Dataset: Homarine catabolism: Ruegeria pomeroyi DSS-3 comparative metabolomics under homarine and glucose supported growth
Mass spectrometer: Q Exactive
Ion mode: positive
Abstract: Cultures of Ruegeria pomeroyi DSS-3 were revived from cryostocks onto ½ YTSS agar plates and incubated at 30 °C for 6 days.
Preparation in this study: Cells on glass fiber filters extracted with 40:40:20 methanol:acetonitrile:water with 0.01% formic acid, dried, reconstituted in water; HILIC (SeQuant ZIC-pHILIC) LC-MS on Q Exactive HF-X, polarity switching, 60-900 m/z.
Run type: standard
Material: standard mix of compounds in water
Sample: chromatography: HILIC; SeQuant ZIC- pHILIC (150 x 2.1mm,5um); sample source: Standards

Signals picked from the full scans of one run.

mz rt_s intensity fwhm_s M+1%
210.1350 404 4.7e4 23 -
157.0972 404 4.3e4 16 -
136.6297 404 4.3e4 12 -
154.0862 404 3.4e4 36 -
226.7930 404 3.3e4 31 -
96.0561 404 2.9e4 31 -
133.0761 404 2.9e4 36 -
72.0451 404 2.8e4 32 -
137.0159 405 4.9e4 16 -
94.0405 405 4.6e4 19 -
137.4635 405 4.3e4 14 -
389.9974 405 3.9e4 12 -
244.2635 405 3.7e4 24 -
133.0635 405 3.3e4 8 -
153.0909 405 1.9e4 8 -
467.1012 406 8.3e4 19 -
198.1489 406 4.8e4 46 -
352.0417 406 4.8e4 12 -
139.0462 406 4.7e4 25 -
660.1146 406 3.5e4 20 -
645.1521 407 2.6e4 26 -
76.0400 408 1.1e5 25 -
332.0644 408 9.8e4 35 -
60.0674 408 2.6e4 31 -
97.0653 408 2.1e4 11 -
383.4000 408 2.0e4 5 -
60.0582 409 1.4e5 19 -
343.2954 409 7.4e4 68 -
415.0498 409 3.5e4 32 -
183.1013 409 3.5e4 35 -
175.1482 409 3.0e4 8 -
397.2697 409 2.8e4 25 -
193.1588 409 2.7e4 16 -
500.0223 410 3.2e4 16 -
112.0621 410 2.6e4 18 -
187.1442 410 2.3e4 14 -
280.1653 410 2.1e4 5 -
142.1169 411 2.3e4 21 -
124.0760 411 2.0e4 12 -
225.2073 412 1.5e5 89 -
198.1853 412 3.5e4 18 -
122.5471 412 2.8e4 10 -
154.0443 412 2.7e4 12 -
126.0915 412 2.6e4 33 -
137.1073 412 2.6e4 24 -
610.1854 412 2.4e4 14 -
479.0437 412 2.0e4 9 -
217.1071 413 3.0e4 39 -
543.1439 413 2.1e4 10 -
110.0604 413 3.4e4 50 -
127.0616 413 2.2e4 6 -
182.1177 413 1.9e4 14 -
785.1093 413 1.9e4 9 -
623.1707 414 6.2e4 21 32
103.0507 414 2.6e4 11 -
355.3680 414 1.9e4 6 -
478.0406 415 9.9e4 16 -
408.0369 415 8.9e4 47 -
156.0516 415 4.5e4 13 -
523.1370 415 2.8e4 12 -
191.1107 416 9.0e4 31 -
165.1387 416 2.8e4 12 -
158.0812 416 2.8e4 54 -
165.1468 416 2.4e4 11 -
120.0810 416 2.2e4 12 -
186.1125 416 2.2e4 22 -
155.0564 417 2.8e4 18 -
192.1748 417 2.1e4 18 -
148.0969 417 2.1e4 16 -
164.1070 417 1.9e4 14 -
334.9240 417 1.9e4 11 -
398.1851 418 7.0e4 18 -
342.2023 418 3.9e4 17 -
84.0450 418 2.0e4 18 -
149.0598 418 2.0e4 12 -
101.0350 418 1.9e4 7 -
140.0107 418 1.9e4 12 -
127.0503 418 1.8e4 4 -
186.9438 419 4.4e4 27 -
425.3006 419 3.8e4 15 -
343.1895 419 2.6e4 17 -
111.0668 419 2.5e4 13 -
306.1811 419 2.1e4 11 -
213.1235 419 2.0e4 12 -
275.1752 419 1.9e4 12 -
587.2289 420 3.9e4 12 -
198.1126 420 2.4e4 8 -
257.1496 420 2.3e4 26 -
162.0761 420 1.9e4 9 -
98.0969 420 1.8e4 9 -
284.1968 421 8.7e4 29 -
370.2335 421 6.2e4 17 -
126.0552 421 4.3e4 40 -
270.1481 421 3.2e4 20 -
98.9846 421 2.9e4 26 -
185.1285 421 2.9e4 20 -
262.1439 421 2.3e4 15 -
100.0874 421 2.3e4 11 -
142.0863 421 2.2e4 11 -
626.0207 421 1.9e4 8 -
231.0284 422 3.6e4 18 -
174.1125 422 2.3e4 25 -
367.0937 422 2.0e4 13 -
122.5473 422 1.8e4 15 -
152.1071 423 2.8e4 12 -
128.1071 423 2.7e4 30 -
199.1694 423 2.2e4 17 -
150.0914 423 1.9e4 18 -
144.0655 424 1.1e5 38 -
428.0632 424 5.3e4 15 -
226.2106 424 2.4e4 52 -
111.0808 424 2.2e4 18 -
148.0393 424 2.1e4 18 -
101.1078 424 2.0e4 9 -
554.2322 424 2.0e4 16 -
278.2112 425 2.5e4 6 -
87.1003 425 1.2e5 19 -
296.1229 425 9.0e4 27 -
355.1709 425 5.4e4 22 -
315.1583 425 4.2e4 18 -
612.0612 425 2.6e4 9 -
107.0707 425 2.4e4 23 -
95.0496 425 2.0e4 11 -
197.1283 425 1.9e4 7 -
318.9505 426 6.3e4 18 -
136.0870 426 2.3e4 11 -
155.1179 426 2.1e4 11 -
211.9964 427 5.0e4 24 -
133.0991 427 3.7e4 19 -
166.0499 427 3.3e4 47 -
464.2239 427 2.7e4 15 -
147.0765 427 2.2e4 18 -
124.0757 427 2.0e4 5 -
68.0502 427 1.9e4 11 -
119.0606 428 1.2e5 48 -
610.2144 428 1.1e5 17 29
210.0792 428 3.9e4 11 -
528.1907 428 3.0e4 14 -
275.1752 428 2.6e4 8 -
367.2075 428 2.4e4 11 -
137.0822 428 2.1e4 6 -
173.1285 429 1.6e5 19 -
288.2897 429 3.3e4 13 -
297.1918 430 2.2e4 19 -
216.0665 430 2.0e4 9 -
128.9535 431 7.1e4 14 -
168.0655 431 6.3e4 27 -
382.0574 431 4.7e4 19 -
107.0607 431 2.5e4 27 -
147.9837 431 1.9e4 14 -
166.0462 431 1.8e4 4 -
464.0811 432 1.0e5 28 -
213.0901 432 2.5e4 9 -
75.9042 432 2.2e4 7 -
139.1230 433 7.6e4 92 -
333.0775 433 5.2e4 24 -
396.3949 433 3.7e4 26 -
151.0866 433 3.3e4 23 -
187.0794 433 2.3e4 18 -
537.1659 433 2.3e4 21 -
329.2798 434 4.6e4 37 -
94.5459 434 2.1e4 6 -
486.0628 435 4.3e4 6 -
176.0659 435 3.7e4 19 -
318.1050 436 5.1e4 19 -
116.0709 436 4.1e4 32 -
134.1288 436 2.7e4 7 -
187.1441 436 2.5e4 12 -
77.0734 436 1.3e5 14 -
392.2876 436 4.4e4 6 -
67.0424 436 3.9e4 8 -
133.0635 436 3.3e4 16 -
154.1226 437 2.8e4 18 -
162.0088 438 4.9e4 12 -
104.0374 438 3.5e4 7 -
141.0659 439 1.4e5 5 -
88.0511 439 1.3e5 5 -
69.0454 439 1.3e5 13 -
195.0878 439 1.2e5 8 -
129.0660 439 1.2e5 5 -
139.0584 439 1.2e5 5 -
100.0398 439 1.0e5 5 -
115.0505 439 8.5e4 5 -
125.1075 439 7.6e4 59 -
159.0765 439 7.2e4 7 -
198.1235 439 4.8e4 18 -
549.1696 440 4.9e4 10 -
135.0359 441 6.5e4 17 -
144.9274 441 5.1e4 14 -
91.0548 441 4.5e4 56 -
445.1644 441 3.7e4 6 -
235.0804 443 3.6e4 20 -
111.7432 444 1.1e5 15 -
112.3595 444 9.7e4 10 -
449.1259 444 4.5e4 6 -
143.1542 444 4.4e4 9 -
136.0758 444 3.7e4 5 -
345.1202 445 7.5e4 11 -
200.1217 445 5.8e4 20 -
150.0267 446 3.9e4 7 -
61.0485 446 3.4e4 35 -
82.0532 446 6.2e4 25 -
195.1226 446 4.5e4 14 -
336.3263 446 4.1e4 8 -
449.3844 447 8.6e4 16 -
105.0452 447 6.7e4 13 -
123.0555 448 1.5e5 68 -
141.0659 448 1.3e5 4 -
127.0867 448 1.3e5 8 -
154.0724 448 1.2e5 19 -
111.0920 448 1.1e5 6 -
136.0506 448 1.1e5 14 -
84.0565 448 1.0e5 5 -
241.1546 449 1.3e5 75 -
318.1050 449 5.2e4 19 -
631.1922 449 4.3e4 19 -
226.1802 450 5.1e4 10 -
168.0655 450 4.6e4 11 -
323.1383 451 7.6e4 21 -
112.3597 451 6.9e4 4 -
354.0560 451 4.4e4 21 -
162.0089 452 4.0e4 9 -
343.2956 453 4.4e4 7 -
126.0550 454 5.2e4 4 -
93.0453 454 3.1e4 5 -
527.1884 455 1.4e5 8 -
91.0296 455 1.2e5 58 -
379.1471 455 4.0e4 4 -
150.0267 456 3.3e4 5 -
397.1816 457 1.1e5 11 -
233.1397 457 7.2e4 11 -
97.0401 457 6.4e4 28 -
222.1125 457 3.3e4 6 -
144.9274 458 6.5e4 16 -
129.0662 458 5.7e4 8 -
146.0448 458 5.5e4 27 -
118.4205 458 7.6e4 11 -
250.9878 458 4.7e4 14 -
100.0510 458 3.5e4 7 -
105.0450 459 5.7e4 6 -
583.1969 459 5.6e4 10 -
130.0865 459 5.1e4 15 -
62.9825 460 9.6e4 40 -
190.0499 460 6.8e4 9 -
102.1281 460 6.3e4 35 -
143.1544 460 4.6e4 13 -
235.0807 461 4.7e4 13 -
118.0186 462 8.1e4 15 -
118.1228 462 7.4e4 67 -
106.0529 462 5.5e4 8 -
261.1209 463 9.5e4 14 -
113.1077 463 8.2e4 61 -
141.0006 463 6.4e4 31 -
125.0380 463 6.0e4 29 -
118.1536 465 9.1e4 13 -
138.0664 467 6.8e4 6 -
579.1644 468 6.2e4 14 -
292.0909 468 6.2e4 17 -
118.4207 469 1.4e5 12 -
312.0679 469 1.3e5 23 -
226.7797 469 9.9e4 18 -
235.0805 469 7.0e4 27 -
180.1594 469 5.3e4 8 -
147.0999 470 1.4e5 31 -
174.0387 470 1.4e5 26 -
118.0623 470 1.4e5 17 -
117.9668 470 1.1e5 5 -
291.0698 470 6.1e4 18 -
573.1565 471 1.0e5 15 -
108.0811 471 9.8e4 257 -
110.0353 471 9.7e4 19 -
139.0503 471 7.1e4 9 -
97.0401 472 7.9e4 6 -
479.1918 472 7.7e4 13 -
95.0497 472 6.7e4 32 -
269.1008 473 1.1e5 22 -
308.0578 474 1.0e5 27 -
143.1544 474 5.0e4 16 -
104.0581 475 1.2e5 25 -
112.1124 475 5.7e4 6 -
153.0407 476 1.4e5 19 -
193.0833 476 9.4e4 12 -
360.2281 476 4.8e4 9 -
195.1226 476 4.4e4 4 -
501.1739 477 1.3e5 17 -
227.0875 477 4.8e4 14 -
115.1232 477 4.1e4 9 -
307.0635 478 1.5e5 24 -
123.0939 478 9.4e4 17 -
267.0925 478 6.4e4 7 -
275.0908 478 4.4e4 10 -
99.0922 478 2.7e4 13 -
91.0422 479 8.4e4 37 -
77.0393 479 7.4e4 33 -
185.0272 479 5.9e4 16 -
118.1229 480 6.3e4 36 -
445.1650 480 5.1e4 15 -
216.0666 480 3.8e4 13 -
60.0674 480 3.4e4 12 -
384.3583 480 3.2e4 57 -
102.0667 481 1.2e5 5 -
117.0662 481 8.0e4 7 -
89.0715 481 7.1e4 8 -
91.0507 481 6.6e4 62 -
88.0511 481 6.1e4 11 -
156.0768 481 5.3e4 6 -
392.2874 481 3.8e4 9 -
100.0873 481 3.3e4 9 -
104.7909 481 2.8e4 16 -
186.0612 481 9.5e4 12 -
229.1992 481 4.2e4 93 -
367.0939 481 2.6e4 5 -
112.0621 482 3.2e4 17 -
207.0092 482 3.1e4 9 -
78.9563 482 2.8e4 8 -
142.1227 482 2.7e4 12 -
198.1852 482 2.7e4 33 -
236.0729 484 4.2e4 20 -
140.9591 484 3.4e4 11 -
179.1624 484 2.9e4 14 -
158.1539 485 2.5e4 5 -
101.1078 486 2.3e4 13 -
127.0728 487 1.0e5 59 -
313.1756 487 2.5e4 21 -
98.0969 487 2.2e4 6 -
218.9364 487 2.2e4 10 -
94.5461 487 2.1e4 18 -
82.0145 487 1.9e4 5 -
107.9672 487 1.9e4 9 -
72.0451 487 1.8e4 18 -
166.0499 488 2.8e4 22 -
198.1279 488 2.7e4 12 -
278.9030 488 2.6e4 10 -
210.0585 488 2.0e4 11 -
155.1180 488 1.9e4 13 -
122.0065 489 3.1e4 16 -
189.1234 489 2.7e4 13 -
98.9846 489 2.3e4 23 -
420.3315 489 2.0e4 15 -
142.0863 489 1.9e4 10 -
315.3006 490 3.3e4 37 -
85.0515 490 2.7e4 19 -
193.0949 490 2.2e4 14 -
117.1025 490 1.8e4 7 -
103.9561 491 2.0e4 11 -
165.0709 492 2.7e4 13 -
225.0280 494 3.5e4 16 -
223.9940 494 3.0e4 14 -
188.1281 494 2.3e4 7 -
60.0673 494 2.2e4 6 -
414.0196 495 3.2e4 13 -
395.0888 495 2.6e4 12 -
367.0940 495 2.5e4 15 -
138.0663 495 1.5e5 4 -
128.0820 495 1.5e5 5 -
85.0766 495 1.4e5 4 -
153.0771 495 1.4e5 6 -
109.0764 495 1.3e5 5 -
117.0661 495 1.3e5 5 -
108.0561 495 1.1e5 6 -
100.0510 495 1.0e5 4 -
111.0920 495 1.0e5 4 -
195.0878 495 1.0e5 5 -
127.0867 495 1.0e5 4 -
126.1028 495 9.9e4 6 -
150.1026 495 9.6e4 4 -
139.0866 495 8.8e4 7 -
141.0658 495 8.8e4 4 -
176.0927 495 8.3e4 3 -
115.0869 495 7.6e4 4 -
129.0660 495 7.3e4 12 -
127.0616 495 7.0e4 4 -
96.0561 495 6.8e4 5 -
127.0503 495 6.5e4 5 -
232.1194 495 5.9e4 5 -
143.0815 495 5.7e4 4 -
115.0505 495 5.2e4 5 -
107.0607 495 5.0e4 41 -
111.0668 495 4.9e4 6 -
84.0562 495 4.8e4 7 -
103.0506 495 4.7e4 6 -
198.1236 495 4.6e4 14 -
196.1081 495 4.2e4 10 -
85.0402 495 4.2e4 12 -
159.0765 495 3.8e4 28 -
195.1225 495 3.4e4 28 -
244.1180 495 3.4e4 22 -
130.0612 495 3.3e4 20 -
133.0761 495 3.2e4 16 -
151.0867 495 3.1e4 9 -
154.0863 495 2.6e4 20 -
133.0620 495 2.2e4 14 -
412.0683 496 2.3e4 7 -
158.0812 496 2.0e4 19 -
141.0509 497 5.9e4 36 -
315.1583 497 5.5e4 12 -
199.9755 497 3.3e4 14 -
551.0987 497 3.2e4 12 -
279.1590 497 3.2e4 15 -
252.0486 497 3.0e4 9 -
